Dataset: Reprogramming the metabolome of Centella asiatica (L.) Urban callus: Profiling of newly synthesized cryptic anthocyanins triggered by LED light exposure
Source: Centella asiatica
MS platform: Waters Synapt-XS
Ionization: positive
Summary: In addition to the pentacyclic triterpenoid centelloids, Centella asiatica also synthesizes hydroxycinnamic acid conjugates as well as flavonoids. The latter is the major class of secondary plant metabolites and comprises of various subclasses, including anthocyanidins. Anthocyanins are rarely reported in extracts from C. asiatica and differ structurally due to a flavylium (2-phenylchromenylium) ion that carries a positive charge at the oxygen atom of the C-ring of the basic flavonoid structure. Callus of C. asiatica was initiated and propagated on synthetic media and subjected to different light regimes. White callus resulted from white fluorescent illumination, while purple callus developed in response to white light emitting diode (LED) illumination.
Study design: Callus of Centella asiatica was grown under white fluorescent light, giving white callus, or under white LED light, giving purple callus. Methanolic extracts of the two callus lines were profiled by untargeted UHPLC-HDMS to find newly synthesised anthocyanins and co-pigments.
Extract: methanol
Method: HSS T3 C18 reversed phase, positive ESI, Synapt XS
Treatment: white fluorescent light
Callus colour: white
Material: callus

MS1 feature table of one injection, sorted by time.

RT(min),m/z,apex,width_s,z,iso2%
9.25,635.246,3.3e2,2,1,-
9.25,290.113,3.3e2,2,-,-
9.25,181.067,2.5e2,4,-,-
9.25,398.250,2.3e2,2,-,-
9.25,249.083,3.4e2,2,-,-
9.25,605.181,3.0e2,2,-,-
9.25,1205.392,3.0e2,1,1,32
9.25,387.179,2.2e2,2,-,-
9.26,625.191,3.7e2,3,-,-
9.26,194.132,2.0e2,2,-,-
9.26,224.148,3.0e2,3,-,-
9.26,620.231,2.4e2,3,-,-
9.26,1222.396,2.2e2,3,-,-
9.27,1205.372,2.6e2,3,-,-
9.27,566.251,1.9e2,1,-,-
9.27,625.173,3.8e2,3,1,-
9.27,247.193,3.6e2,3,-,-
9.27,923.287,2.5e2,5,1,-
9.28,386.268,4.8e2,1,-,-
9.28,924.311,1.9e2,1,-,-
9.29,737.235,2.4e2,2,-,-
9.29,286.183,4.8e2,2,-,-
9.29,923.316,3.4e2,4,-,-
9.29,429.217,2.3e2,1,-,-
9.30,922.334,3.7e2,2,-,-
9.30,187.145,2.0e2,3,-,-
9.31,691.300,2.0e2,2,-,-
9.32,199.198,2.1e2,4,-,-
9.32,736.211,3.3e2,2,-,-
9.32,555.170,2.6e2,1,-,-
9.33,509.212,2.0e2,2,-,-
9.33,535.157,4.2e2,10,-,-
9.33,550.206,1.9e2,3,-,-
9.34,517.174,4.9e2,2,1,13
9.34,247.189,4.2e2,13,-,-
9.34,600.319,3.1e2,2,1,-
9.35,200.005,2.3e2,8,-,-
9.35,187.141,2.2e2,2,-,-
9.35,239.110,2.2e2,1,-,-
9.35,890.295,2.6e2,3,1,-
